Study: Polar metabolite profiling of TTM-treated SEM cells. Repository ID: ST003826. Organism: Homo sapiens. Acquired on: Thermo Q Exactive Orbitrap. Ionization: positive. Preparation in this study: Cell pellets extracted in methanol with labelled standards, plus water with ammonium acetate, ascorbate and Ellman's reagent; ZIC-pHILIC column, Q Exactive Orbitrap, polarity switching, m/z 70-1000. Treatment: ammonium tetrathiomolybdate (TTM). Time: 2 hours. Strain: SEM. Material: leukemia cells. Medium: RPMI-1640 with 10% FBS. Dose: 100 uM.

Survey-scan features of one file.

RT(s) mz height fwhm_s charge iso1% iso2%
654 343.078 1.1e5 12 - - -
654 243.050 1.1e5 15 - - -
656 372.094 3.3e5 58 - - -
656 256.046 2.6e5 20 - - -
656 468.137 2.2e5 79 - - -
656 335.039 1.8e5 16 - - -
656 370.078 1.8e5 95 - - -
656 86.060 1.4e5 10 - - -
656 464.105 1.3e5 9 - - -
657 171.041 5.1e5 14 - - -
657 279.072 5.0e5 16 - - -
657 167.034 3.3e5 24 - - -
657 589.046 3.3e5 13 - - -
657 442.064 2.8e5 16 - - -
657 617.950 2.5e5 29 - - -
657 462.125 1.8e5 83 - - -
658 319.064 9.2e5 20 - - -
658 306.083 8.3e5 78 - - -
658 276.072 7.0e5 53 - - -
658 177.051 6.5e5 16 - - -
658 337.173 5.7e5 20 - - -
658 408.115 5.4e5 59 - - -
658 334.078 5.4e5 57 - - -
658 396.115 5.0e5 71 - - -
658 291.083 4.7e5 25 - - -
658 394.099 4.6e5 87 - - -
658 388.088 4.3e5 48 - - -
658 406.099 4.1e5 67 - - -
658 426.126 3.5e5 82 - - -
658 321.093 2.9e5 58 - - -
658 450.126 2.4e5 96 - - -
658 466.121 2.3e5 92 - - -
658 349.089 1.8e5 15 - - -
658 490.121 1.7e5 82 - - -
658 297.072 1.7e5 30 - - -
658 181.098 1.6e5 112 - - -
658 369.102 1.6e5 7 - - -
658 267.072 1.6e5 5 - - -
658 428.142 1.4e5 48 - - -
658 508.131 1.4e5 32 - - -
658 426.992 1.4e5 5 - - -
658 470.095 1.2e5 17 - - -
658 391.100 1.1e5 10 - - -
659 289.055 6.0e5 29 - - -
659 291.130 5.8e5 14 - - -
659 292.067 4.2e5 51 - - -
659 299.038 3.6e5 16 - - -
659 226.056 3.1e5 17 - - -
659 358.078 2.9e5 89 - - -
659 400.088 2.1e5 115 - - -
659 333.094 2.1e5 66 - - -
659 430.099 2.0e5 75 - - -
659 470.152 2.0e5 44 - - -
659 447.020 1.8e5 8 - - -
659 456.137 1.7e5 73 - - -
659 412.146 1.4e5 78 - - -
659 268.067 1.4e5 10 - - -
659 484.131 1.3e5 61 - - -
659 375.093 1.3e5 21 - - -
659 476.035 1.2e5 7 - - -
660 252.072 7.9e5 38 - - -
660 328.088 2.8e5 26 - - -
660 345.093 2.0e5 78 - - -
660 618.075 2.0e5 28 - - -
660 298.056 1.7e5 51 - - -
660 364.067 1.5e5 13 - - -
660 498.147 1.4e5 8 - - -
661 447.126 3.2e5 22 - - -
661 303.048 2.7e5 21 - - -
661 392.083 2.1e5 63 - - -
661 307.078 1.4e5 9 - - -
663 136.062 9.7e5 61 - - -
663 349.125 1.2e5 8 - - -
664 139.087 9.9e5 42 - - -
664 277.067 3.6e5 21 - - -
664 260.197 1.7e5 16 - - -
664 205.082 1.5e5 13 - - -
664 296.132 1.5e5 59 - - -
665 359.071 3.6e5 19 - - -
665 356.119 3.5e5 57 - - -
665 374.072 2.3e5 77 - - -
665 203.067 2.0e5 21 - - -
665 382.147 2.0e5 29 - - -
665 319.114 1.9e5 27 - - -
665 336.130 1.9e5 22 - - -
665 329.099 1.8e5 72 - - -
665 134.045 1.6e5 6 - - -
665 384.094 1.5e5 75 - - -
665 382.078 1.5e5 29 - - -
665 166.098 1.3e5 9 - - -
665 303.119 1.2e5 9 - - -
666 352.088 5.4e5 60 - - -
666 255.062 3.9e5 19 - - -
666 286.056 3.9e5 62 - - -
666 188.056 3.1e5 29 - - -
666 744.085 1.3e5 13 - - -
666 421.337 1.2e5 16 - - -
666 708.513 9.7e4 8 - - -
668 249.072 3.9e5 16 - - -
668 333.044 3.2e5 21 - - -
668 375.115 2.8e5 14 - - -
668 414.126 2.5e5 68 - - -
668 283.057 2.4e5 19 - - -
669 247.057 2.4e5 22 - - -
669 618.201 1.9e5 24 - - -
669 447.076 1.6e5 31 - - -
671 379.087 1.9e5 28 - - -
671 271.045 1.5e5 49 - - -
671 185.064 1.3e5 16 - - -
671 401.071 1.2e5 16 - - -
672 387.054 1.8e5 28 - - -
672 617.825 1.6e5 12 - - -
672 141.066 1.5e5 48 - - -
672 170.082 1.4e5 27 - - -
672 146.166 9.9e4 27 - - -
673 327.081 4.8e5 13 - - -
673 381.044 4.2e5 13 - - -
673 363.152 3.4e5 13 - - -
673 170.101 3.3e5 37 - - -
673 409.098 2.0e5 38 - - -
673 359.060 1.3e5 33 - - -
674 277.104 6.4e5 14 - - -
674 181.009 3.2e5 33 - - -
674 267.062 2.5e5 23 - - -
674 325.077 2.4e5 16 - - -
674 419.082 2.0e5 37 - - -
674 261.061 1.7e5 15 - - -
674 347.060 1.5e5 44 - - -
674 367.135 1.2e5 17 - - -
674 379.099 1.2e5 21 - - -
674 334.089 1.1e5 12 - - -
675 350.156 6.7e5 14 - - -
675 390.104 4.6e5 73 - - -
675 382.099 3.9e5 76 - - -
675 316.067 3.7e5 75 - - -
675 243.050 3.5e5 16 - - -
675 424.110 3.4e5 57 - - -
675 404.026 3.0e5 16 - - -
675 329.049 2.9e5 24 - - -
675 252.993 2.8e5 39 - - -
675 332.062 2.7e5 41 - - -
675 331.078 2.2e5 17 - - -
675 442.121 2.2e5 51 - - -
675 362.072 2.1e5 71 - - -
675 356.062 1.8e5 42 - - -
675 370.135 1.6e5 33 - - -
675 458.094 1.4e5 51 - - -
675 484.278 1.3e5 12 - - -
675 412.088 1.2e5 31 - - -
675 390.066 1.1e5 15 - - -
675 301.056 1.1e5 21 - - -
676 342.104 2.9e5 45 - - -
676 344.062 2.1e5 53 - - -
676 478.121 1.8e5 74 - - -
676 273.072 1.8e5 40 - - -
676 217.046 1.8e5 13 - - -
676 103.131 1.1e5 8 - - -
678 242.642 6.7e5 19 2 30 -
679 290.088 6.2e5 89 - - -
679 364.115 2.0e5 7 - - -
679 358.098 1.5e5 30 - - -
679 421.109 1.2e5 26 - - -
679 444.114 1.1e5 20 - - -
679 115.087 9.1e4 28 - - -
680 298.077 1.7e5 28 - - -
680 377.980 1.4e5 5 - - -
680 101.071 1.3e5 404 - - -
680 140.035 1.2e5 64 - - -
680 151.087 8.8e4 47 - - -
681 237.120 8.8e5 17 - - -
681 411.125 7.5e5 17 1 17 -
681 365.111 7.2e5 9 - - -
681 364.088 4.2e5 73 - - -
681 346.078 4.0e5 65 - - -
681 709.937 3.4e5 51 - - -
681 436.110 3.1e5 71 - - -
681 361.089 2.4e5 21 - - -
681 370.098 2.4e5 57 - - -
681 386.073 2.0e5 66 - - -
681 393.114 2.0e5 56 - - -
681 213.051 1.9e5 15 - - -
681 410.094 1.5e5 55 - - -
681 404.141 1.5e5 20 - - -
681 241.046 1.3e5 9 - - -
681 259.057 1.3e5 15 - - -
681 154.050 1.2e5 46 - - -
681 294.055 1.2e5 7 - - -
681 435.125 1.0e5 19 - - -
681 470.095 9.9e4 6 - - -
682 288.072 8.9e5 27 - - -
682 482.116 1.3e5 55 - - -
682 494.116 1.1e5 84 - - -
682 269.100 1.0e5 231 - - -
682 430.121 1.0e5 10 - - -
683 280.067 4.4e5 41 - - -
683 289.067 2.7e5 16 - - -
683 710.080 2.6e5 19 - - -
683 174.040 1.3e5 28 - - -
683 166.098 1.2e5 13 - - -
685 337.088 4.7e5 20 - - -
685 722.512 1.0e5 79 - - -
685 520.131 9.9e4 9 - - -
686 354.084 1.5e5 44 - - -
686 621.320 1.4e5 32 - - -
686 164.129 1.4e5 36 - - -
686 317.110 1.1e5 12 - - -
687 243.134 2.1e5 58 - - -
687 710.224 2.0e5 21 - - -
687 347.109 1.3e5 29 - - -
687 302.051 1.3e5 58 - - -
687 147.092 8.6e4 10 - - -
687 308.062 8.5e4 9 - - -
688 262.057 1.3e5 26 - - -
688 474.088 9.2e4 9 - - -
688 556.153 8.5e4 10 - - -
689 472.111 1.2e5 17 - - -
689 403.099 8.8e4 29 - - -
689 409.110 8.6e4 10 - - -
690 404.083 1.9e5 54 - - -
690 380.083 1.8e5 78 - - -
690 417.066 9.2e4 13 - - -
690 309.102 9.1e4 15 - - -
690 368.062 9.0e4 10 - - -
692 310.078 9.8e5 17 1 12 -
692 313.067 6.3e5 10 - - -
692 243.062 3.0e5 15 - - -
692 319.078 2.2e5 27 - - -
692 434.094 2.2e5 58 - - -
692 274.068 2.1e5 15 - - -
692 187.036 2.0e5 8 - - -
692 618.075 1.3e5 9 - - -
692 364.100 1.2e5 9 - - -
692 400.110 1.2e5 65 - - -
692 295.086 1.2e5 14 - - -
692 303.072 1.1e5 8 - - -
692 398.094 1.1e5 105 - - -
692 255.009 1.1e5 17 - - -
692 353.119 1.0e5 12 - - -
692 325.054 9.7e4 10 - - -
692 303.119 9.6e4 32 - - -
692 538.142 9.0e4 14 - - -
693 340.088 4.0e5 23 - - -
693 174.998 2.0e5 23 - - -
693 446.094 1.7e5 81 - - -
693 303.033 1.7e5 15 - - -
693 452.105 1.5e5 111 - - -
693 405.067 1.4e5 16 - - -
693 300.036 1.4e5 34 - - -
693 327.152 1.3e5 7 - - -
693 348.057 1.2e5 21 - - -
693 336.057 1.1e5 19 - - -
693 157.134 1.1e5 163 - - -
693 442.099 9.9e4 6 - - -
693 185.064 9.6e4 52 - - -
693 213.124 9.6e4 12 - - -
693 373.089 9.4e4 28 - - -
693 301.067 9.3e4 8 - - -
693 294.055 9.0e4 33 - - -
694 271.057 4.1e5 44 - - -
695 228.976 1.4e5 12 - - -
695 211.020 1.3e5 21 - - -
695 125.038 1.1e5 9 - - -
696 443.053 1.5e5 7 - - -
696 156.991 1.4e5 15 - - -
696 247.045 1.2e5 9 - - -
696 82.014 1.1e5 12 - - -
697 190.035 1.4e5 34 - - -
697 160.181 1.2e5 67 - - -
697 181.061 1.2e5 43 - - -
697 213.036 1.1e5 12 - - -
699 123.041 8.2e5 16 1 12 -
699 211.108 6.7e5 55 1 11 -
699 207.109 6.4e5 40 - - -
699 164.067 5.6e5 17 - - -
699 195.026 4.8e5 15 - - -
699 318.046 4.8e5 50 - - -
699 240.072 3.7e5 14 - - -
699 245.027 3.3e5 16 - - -
699 619.168 2.1e5 15 - - -
699 223.045 1.9e5 14 - - -
699 314.051 1.7e5 29 - - -
699 236.052 1.2e5 9 - - -
699 156.066 1.0e5 22 - - -
699 152.035 9.1e4 20 - - -
699 147.092 8.8e4 195 - - -
699 122.082 8.4e4 20 - - -
700 307.078 5.1e5 16 - - -
700 158.045 2.7e5 102 - - -
700 375.056 2.3e5 30 - - -
700 709.794 2.1e5 53 - - -
700 613.161 1.5e5 12 - - -
700 296.132 1.2e5 223 - - -
700 295.212 1.2e5 401 - - -
700 98.097 1.1e5 67 - - -
700 197.023 9.5e4 9 - - -
700 590.091 8.4e4 9 - - -
700 244.082 8.4e4 13 - - -
701 211.003 2.1e5 21 - - -
701 251.116 1.7e5 16 - - -
701 345.046 9.9e4 40 - - -
701 187.024 9.9e4 6 - - -
701 112.095 9.6e4 145 - - -
701 225.072 8.9e4 14 - - -
702 203.151 2.4e5 26 - - -
702 253.104 1.3e5 43 - - -
702 217.046 8.8e4 15 - - -
703 506.945 1.4e5 16 - - -
704 268.067 1.5e5 50 - - -
704 716.985 1.0e5 8 - - -
706 216.051 6.7e5 19 - - -
706 547.974 1.9e5 22 - - -
706 454.098 1.5e5 20 - - -
706 347.146 1.1e5 50 - - -
706 282.119 1.0e5 28 - - -
706 383.130 9.2e4 25 - - -
707 506.962 6.5e5 20 - - -
707 290.051 3.4e5 29 - - -
707 375.104 3.2e5 18 - - -
707 528.943 1.4e5 20 - - -
707 391.088 1.3e5 36 - - -
707 530.036 1.3e5 16 - - -
707 522.934 1.3e5 18 - - -
707 710.366 1.2e5 15 - - -
707 561.971 1.1e5 26 - - -
707 523.973 1.1e5 12 - - -
707 544.945 1.0e5 7 - - -
707 416.002 9.6e4 40 - - -
707 566.926 9.0e4 5 - - -
708 712.222 1.3e5 36 - - -
708 245.077 1.1e5 15 - - -
709 343.067 1.7e5 62 - - -
709 229.032 1.0e5 9 - - -
710 175.024 2.4e5 13 - - -
711 210.061 9.4e5 13 1 7 -
711 144.066 6.3e5 83 - - -
711 193.035 3.6e5 13 - - -
711 257.092 3.0e5 13 - - -
711 230.991 1.9e5 11 - - -
711 249.072 1.5e5 15 - - -
711 712.365 1.4e5 18 - - -
711 329.049 1.2e5 23 - - -
713 213.088 9.1e5 48 - - -
713 444.033 5.4e5 26 - - -
713 289.115 1.4e5 12 - - -
713 166.098 1.3e5 313 - - -
713 712.509 1.1e5 16 - - -
713 147.029 1.0e5 15 - - -
713 295.086 9.4e4 13 - - -
716 322.078 8.6e5 18 1 12 -
716 324.093 7.8e5 20 1 9 -
717 125.071 8.9e5 94 - - -
717 215.081 6.8e5 13 - - -
717 320.062 1.9e5 71 - - -
717 160.061 8.7e4 25 - - -
718 115.039 1.3e5 61 - - -
718 265.075 1.2e5 15 - - -
718 365.120 1.2e5 19 - - -
718 349.089 8.6e4 33 - - -
720 126.055 5.9e5 98 - - -
720 356.083 2.1e5 47 - - -
720 182.091 8.4e4 41 - - -
721 139.018 2.8e5 398 - - -
721 97.992 1.2e5 69 - - -
721 710.366 9.0e4 9 - - -
721 386.094 8.3e4 48 - - -
722 206.067 2.3e5 16 - - -
722 285.040 1.3e5 14 - - -
722 272.039 1.1e5 36 - - -
722 271.046 1.1e5 21 - - -
722 505.962 1.1e5 23 - - -
722 543.961 9.9e4 20 - - -
723 505.978 2.3e5 21 - - -
724 112.051 1.2e5 31 - - -
725 331.078 3.6e5 19 - - -
725 205.035 2.6e5 13 - - -
727 95.061 2.4e5 91 - - -
727 261.001 1.5e5 12 - - -
727 378.067 1.1e5 38 - - -
728 240.072 3.8e5 14 - - -
728 350.073 3.3e5 26 - - -
728 368.083 3.0e5 25 - - -
728 360.056 1.1e5 69 - - -
728 362.986 8.7e4 15 - - -
729 245.027 7.1e5 14 - - -
729 322.993 3.1e5 20 - - -
729 341.004 1.5e5 25 - - -
729 359.061 9.0e4 69 - - -
731 390.066 1.4e5 35 - - -
731 606.087 1.3e5 15 - - -
731 371.061 8.9e4 58 - - -
734 200.104 1.8e5 51 - - -
735 372.114 1.2e5 33 - - -
736 477.087 8.9e4 35 - - -
737 377.071 2.5e5 26 - - -
737 292.103 1.7e5 16 - - -
737 301.067 1.5e5 44 - - -
737 400.146 1.3e5 27 - - -
737 370.135 1.1e5 52 - - -
737 506.116 1.0e5 64 - - -
737 640.047 8.9e4 13 - - -
